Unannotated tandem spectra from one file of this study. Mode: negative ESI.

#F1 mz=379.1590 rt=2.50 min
379.159; 1.000

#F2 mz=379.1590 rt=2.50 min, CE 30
72.611; 0.369
96.861; 0.903
379.158; 1.000

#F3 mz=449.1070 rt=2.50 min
349.185; 0.216
350.188; 0.026
395.191; 1.000
397.195; 0.023
449.107; 0.061

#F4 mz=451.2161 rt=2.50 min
451.216; 1.000

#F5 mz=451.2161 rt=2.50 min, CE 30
72.211; 0.937
96.857; 1.000
96.864; 0.672

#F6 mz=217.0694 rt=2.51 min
217.069; 1.000

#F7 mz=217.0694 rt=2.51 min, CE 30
87.006; 1.000
96.861; 0.662
129.053; 0.480

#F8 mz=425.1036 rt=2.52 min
425.103; 1.000

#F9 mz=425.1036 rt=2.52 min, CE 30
72.405; 0.501
96.861; 1.000
151.074; 0.445
357.117; 0.753

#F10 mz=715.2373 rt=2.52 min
715.238; 1.000

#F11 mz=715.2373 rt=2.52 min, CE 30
72.487; 0.858
96.863; 1.000

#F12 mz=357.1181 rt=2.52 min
357.083; 0.009
357.118; 1.000

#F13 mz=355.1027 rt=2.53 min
355.103; 1.000

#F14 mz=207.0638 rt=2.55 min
207.064; 1.000

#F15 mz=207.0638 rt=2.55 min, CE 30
79.053; 0.036
96.860; 0.052
118.990; 0.056
121.063; 0.088
123.042; 0.576
147.042; 0.048
162.980; 0.133
165.053; 1.000
189.053; 0.066
207.064; 0.253

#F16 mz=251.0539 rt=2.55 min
251.054; 1.000

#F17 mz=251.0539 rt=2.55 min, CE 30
123.042; 1.000
165.053; 0.086
207.063; 0.126

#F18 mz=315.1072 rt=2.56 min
315.107; 1.000

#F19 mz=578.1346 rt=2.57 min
577.133; 1.000
578.135; 0.227

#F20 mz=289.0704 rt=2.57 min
289.070; 1.000

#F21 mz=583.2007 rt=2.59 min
583.202; 1.000

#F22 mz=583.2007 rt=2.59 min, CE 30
72.553; 0.615
96.863; 0.962
327.123; 0.702
375.142; 1.000

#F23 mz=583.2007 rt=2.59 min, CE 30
72.686; 0.799
96.858; 1.000

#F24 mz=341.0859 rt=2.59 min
337.091; 1.000
338.095; 0.145
339.099; 0.024
341.086; 0.354

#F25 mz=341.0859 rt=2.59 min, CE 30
72.606; 0.584
96.860; 1.000
221.043; 0.573

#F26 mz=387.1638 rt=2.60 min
385.162; 0.807
387.164; 1.000

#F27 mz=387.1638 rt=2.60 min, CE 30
96.860; 0.526
341.106; 0.520
387.164; 1.000

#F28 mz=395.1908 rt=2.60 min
395.191; 1.000

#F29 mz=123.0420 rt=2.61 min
123.042; 1.000

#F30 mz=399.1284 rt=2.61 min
123.042; 0.059
191.017; 0.032
193.084; 0.059
207.928; 0.027
235.923; 0.026
289.069; 0.017
355.139; 0.610
356.141; 0.091
357.143; 0.013
395.191; 0.122
396.194; 0.017
399.128; 1.000

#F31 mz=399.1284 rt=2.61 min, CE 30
87.043; 0.057
123.042; 1.000
147.042; 0.036
149.094; 0.029
189.053; 0.021
193.084; 0.509
217.084; 0.020

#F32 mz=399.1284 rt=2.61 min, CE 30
123.042; 1.000
193.084; 0.542

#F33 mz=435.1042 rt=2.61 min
435.104; 1.000

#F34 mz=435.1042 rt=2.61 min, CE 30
96.860; 0.136
123.042; 1.000
193.085; 0.664
355.136; 0.252

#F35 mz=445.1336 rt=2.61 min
445.134; 1.000

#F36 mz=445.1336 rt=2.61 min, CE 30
123.042; 1.000
193.085; 0.611
355.139; 0.276

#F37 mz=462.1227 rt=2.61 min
431.190; 1.000
432.193; 0.160
433.194; 0.033
462.124; 0.259

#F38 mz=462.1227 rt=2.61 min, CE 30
61.986; 0.643
72.215; 1.000
72.219; 0.621
96.857; 0.916
96.864; 0.937

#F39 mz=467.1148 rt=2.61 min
431.190; 1.000
432.193; 0.160
433.194; 0.033
467.115; 0.552

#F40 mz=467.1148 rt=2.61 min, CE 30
72.805; 0.365
96.857; 0.380
193.084; 1.000

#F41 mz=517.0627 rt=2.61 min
515.062; 0.041
517.063; 1.000

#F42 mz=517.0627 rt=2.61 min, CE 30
96.857; 0.076
96.863; 0.120
116.926; 1.000

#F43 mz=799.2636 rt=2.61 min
799.264; 1.000

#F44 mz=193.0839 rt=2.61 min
193.084; 1.000

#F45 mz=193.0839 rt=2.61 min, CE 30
79.053; 0.074
81.032; 0.073
90.931; 0.049
123.042; 1.000
125.094; 0.111
149.094; 0.225
193.084; 0.689

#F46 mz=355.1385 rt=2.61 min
355.139; 1.000

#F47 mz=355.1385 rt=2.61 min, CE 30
81.032; 0.027
87.043; 0.065
123.042; 1.000
147.042; 0.038
149.095; 0.030
193.084; 0.658

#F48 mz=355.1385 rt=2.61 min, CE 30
72.358; 0.625
96.860; 1.000

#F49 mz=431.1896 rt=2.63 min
123.042; 0.834
124.045; 0.045
193.084; 0.837
194.086; 0.080
401.140; 0.751
402.144; 0.104
403.147; 0.018
431.190; 1.000

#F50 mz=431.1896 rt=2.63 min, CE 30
72.387; 0.710
96.862; 1.000

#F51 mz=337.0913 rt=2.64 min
337.091; 1.000
